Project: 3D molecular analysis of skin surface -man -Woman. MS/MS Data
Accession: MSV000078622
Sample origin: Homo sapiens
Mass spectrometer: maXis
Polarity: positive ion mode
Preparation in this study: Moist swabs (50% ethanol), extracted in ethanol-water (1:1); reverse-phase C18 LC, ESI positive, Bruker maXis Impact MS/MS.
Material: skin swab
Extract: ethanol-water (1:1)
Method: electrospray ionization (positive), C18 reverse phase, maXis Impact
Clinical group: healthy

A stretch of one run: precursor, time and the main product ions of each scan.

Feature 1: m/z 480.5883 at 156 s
n|M/Z|Rel. Int.
1|100.072|35
2|130.086|41
3|263.129|59
4|265.089|37
5|267.149|35
6|313.010|39
7|361.051|40
8|473.462|35
9|476.829|41
10|477.807|39
11|478.241|100
12|478.578|37
13|478.782|47
14|480.582|68

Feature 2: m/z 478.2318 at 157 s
n|M/Z|Rel. Int.
1|108.049|45
2|147.055|53
3|150.068|45
4|233.124|43
5|295.097|51
6|315.116|100
7|368.666|50
8|373.112|44
9|380.126|44
10|434.033|45
11|438.739|68
12|459.817|62
13|471.564|47
14|474.581|50

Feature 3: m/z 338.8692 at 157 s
n|M/Z|Rel. Int.
1|162.097|65
2|167.084|69
3|209.079|75
4|212.112|72
5|250.077|64
6|253.998|64
7|278.906|69
8|294.145|81
9|324.849|83
10|336.152|65
11|336.710|87
12|337.128|73
13|337.185|100
14|338.872|67

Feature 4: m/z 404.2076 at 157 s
n|M/Z|Rel. Int.
1|126.977|55
2|134.045|55
3|138.096|76
4|205.107|57
5|225.039|62
6|239.035|63
7|243.114|57
8|244.101|64
9|352.145|55
10|361.770|79
11|384.243|56
12|395.204|57
13|402.231|100
14|402.456|66

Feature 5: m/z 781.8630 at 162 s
n|M/Z|Rel. Int.
1|132.085|92
2|349.141|97
3|374.655|86
4|507.265|100
5|525.946|91
6|547.757|87
7|671.307|86
8|740.589|98
9|747.984|91
10|758.548|86
11|770.716|100
12|777.993|94
13|778.945|89
14|780.249|89

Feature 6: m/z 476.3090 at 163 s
n|M/Z|Rel. Int.
1|203.130|25
2|207.124|23
3|253.158|40
4|300.059|22
5|301.132|23
6|352.033|25
7|358.078|23
8|369.725|29
9|381.446|28
10|459.277|80
11|460.282|34
12|461.231|26
13|464.708|21
14|476.305|100

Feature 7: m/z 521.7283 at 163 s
n|M/Z|Rel. Int.
1|204.051|56
2|251.139|46
3|277.114|45
4|309.149|61
5|325.139|71
6|384.711|50
7|418.261|56
8|437.418|52
9|444.192|50
10|455.895|50
11|492.696|47
12|512.992|57
13|516.423|62
14|518.229|100

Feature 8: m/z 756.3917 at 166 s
n|M/Z|Rel. Int.
1|143.090|74
2|155.085|79
3|400.257|79
4|438.152|76
5|500.284|100
6|549.197|75
7|558.913|74
8|599.676|92
9|677.587|78
10|702.096|94
11|723.863|76
12|726.033|92
13|752.575|78
14|753.372|86

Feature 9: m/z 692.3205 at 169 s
n|M/Z|Rel. Int.
1|211.139|78
2|297.115|72
3|411.112|78
4|548.223|68
5|551.261|67
6|580.809|74
7|599.208|76
8|602.799|92
9|655.508|100
10|671.054|76
11|688.687|89
12|689.293|82
13|689.915|88
14|690.370|96

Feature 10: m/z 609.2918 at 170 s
n|M/Z|Rel. Int.
1|155.127|47
2|308.153|43
3|314.886|43
4|352.246|46
5|488.244|45
6|509.666|48
7|547.748|49
8|559.078|62
9|583.311|46
10|595.924|48
11|604.285|66
12|606.112|57
13|607.077|100
14|607.239|93

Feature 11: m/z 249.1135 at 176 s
n|M/Z|Rel. Int.
1|84.996|22
2|94.026|25
3|107.015|21
4|109.066|18
5|130.073|23
6|133.086|22
7|176.075|20
8|204.105|19
9|212.129|22
10|221.124|24
11|227.095|25
12|232.075|19
13|233.073|22
14|249.113|100

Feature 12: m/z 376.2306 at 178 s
n|M/Z|Rel. Int.
1|141.097|40
2|189.121|36
3|213.158|60
4|245.126|40
5|273.077|35
6|284.064|35
7|296.101|40
8|298.104|43
9|302.103|36
10|313.140|40
11|316.853|34
12|359.227|44
13|369.982|40
14|376.230|100
